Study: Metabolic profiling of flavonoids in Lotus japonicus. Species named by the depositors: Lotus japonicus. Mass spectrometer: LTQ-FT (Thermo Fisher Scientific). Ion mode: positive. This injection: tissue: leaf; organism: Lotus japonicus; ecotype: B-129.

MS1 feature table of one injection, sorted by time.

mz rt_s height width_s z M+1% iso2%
811.8965 3182 5.2e3 20 - - -
406.4983 3182 4.2e3 17 - - -
859.9841 3185 7.2e3 74 - - -
275.4266 3185 3.3e3 34 - - -
540.6123 3189 9.0e3 19 - - -
810.3749 3189 6.8e3 20 2 66 -
420.9391 3189 5.7e3 116 - - -
1163.6600 3189 5.2e3 28 - - -
1102.1912 3192 5.5e3 24 - - -
270.3072 3192 4.8e3 142 - - -
308.0002 3195 1.3e4 13 - - -
609.2582 3195 6.3e3 24 - - -
812.9183 3195 5.9e3 34 - - -
1101.8584 3195 5.7e3 35 - - -
813.9696 3195 5.3e3 37 - - -
409.4863 3195 5.1e3 24 - - -
203.0960 3195 4.9e3 24 - - -
420.9358 3195 3.9e3 37 - - -
1100.8590 3198 4.9e3 23 - - -
903.9194 3198 4.4e3 14 - - -
1361.1891 3198 3.9e3 42 - - -
420.6882 3202 6.0e3 246 - - -
1217.5491 3202 5.8e3 28 - - -
551.3425 3206 1.2e4 53 2 39 -
235.1804 3206 8.7e3 44 - - -
1101.5373 3206 4.2e3 64 - - -
855.5006 3206 3.8e3 25 - - -
304.6410 3210 1.9e4 96 - - -
841.8521 3210 8.2e3 79 - - -
407.4967 3213 7.8e3 25 - - -
308.0005 3213 7.8e3 55 - - -
406.4945 3217 5.3e3 39 - - -
367.2325 3220 7.3e3 160 - - -
559.8677 3220 3.8e3 55 - - -
559.3531 3220 3.2e3 28 - - -
406.4954 3227 5.1e3 44 - - -
818.9978 3233 7.9e3 17 - - -
854.9925 3240 5.2e3 135 - - -
1101.7481 3243 7.4e3 22 - - -
817.9648 3243 6.6e3 31 - - -
408.9985 3243 4.4e3 21 - - -
408.4841 3243 3.7e3 49 - - -
841.3499 3246 9.0e3 83 - - -
305.1424 3249 6.8e3 142 - - -
1104.6631 3249 4.1e3 23 - - -
819.9616 3249 3.9e3 35 - - -
562.3327 3249 3.8e3 18 - - -
203.0934 3252 3.8e3 37 - - -
235.1804 3258 1.2e4 22 - - -
551.3427 3258 1.0e4 95 - - -
376.0380 3258 7.3e3 96 - - -
203.0947 3258 5.0e3 56 - - -
1101.6240 3261 7.9e3 57 - - -
275.4231 3261 2.7e3 38 - - -
304.6412 3268 1.1e4 17 - - -
409.4868 3268 3.8e3 37 - - -
275.4261 3268 3.2e3 18 - - -
1124.6362 3271 9.3e3 129 - - -
859.9832 3273 5.7e3 44 - - -
1101.5191 3273 5.4e3 29 - - -
408.9956 3273 4.5e3 40 - - -
406.4940 3281 4.0e3 46 - - -
405.2108 3285 1.1e4 26 - - -
1126.6839 3285 7.9e3 122 - - -
1335.8668 3287 6.1e3 26 - - -
270.3076 3287 4.6e3 111 - - -
613.3202 3291 8.0e3 20 - - -
842.8518 3291 3.8e3 31 - - -
271.6621 3293 3.3e3 29 - - -
367.2355 3297 7.0e3 113 - - -
1163.6617 3297 4.6e3 31 - - -
305.1435 3297 3.6e3 26 - - -
607.2647 3301 3.6e3 38 - - -
235.1803 3308 1.0e4 23 - - -
405.7128 3311 5.3e3 54 - - -
1101.5254 3311 4.9e3 37 - - -
859.9854 3314 7.8e3 13 - - -
1362.7593 3317 8.2e3 19 - - -
903.9195 3317 7.7e3 19 - - -
406.4964 3317 5.4e3 68 - - -
272.3311 3317 3.0e3 20 - - -
1100.8519 3324 5.2e3 30 - - -
1030.3901 3327 7.3e3 27 - - -
420.9397 3331 3.8e3 30 - - -
819.9618 3331 3.5e3 28 - - -
235.1805 3338 7.6e3 27 - - -
820.9544 3338 3.0e3 45 - - -
305.1427 3341 5.8e3 77 - - -
409.4916 3345 7.5e3 51 - - -
367.2369 3345 5.2e3 52 - - -
1362.7641 3351 9.1e3 28 - - -
1101.6269 3355 5.7e3 41 1 61 -
408.9962 3355 3.1e3 35 - - -
1105.7056 3370 4.8e3 42 - - -
818.9430 3370 2.6e3 35 - - -
235.1804 3372 7.6e3 36 - - -
812.9227 3372 3.6e3 32 - - -
408.4957 3383 8.7e3 31 - - -
1029.3912 3383 4.4e3 21 - - -
407.4970 3386 8.3e3 69 - - -
613.3201 3386 7.5e3 17 - - -
561.8451 3389 5.9e3 31 - - -
405.7132 3396 4.3e3 44 - - -
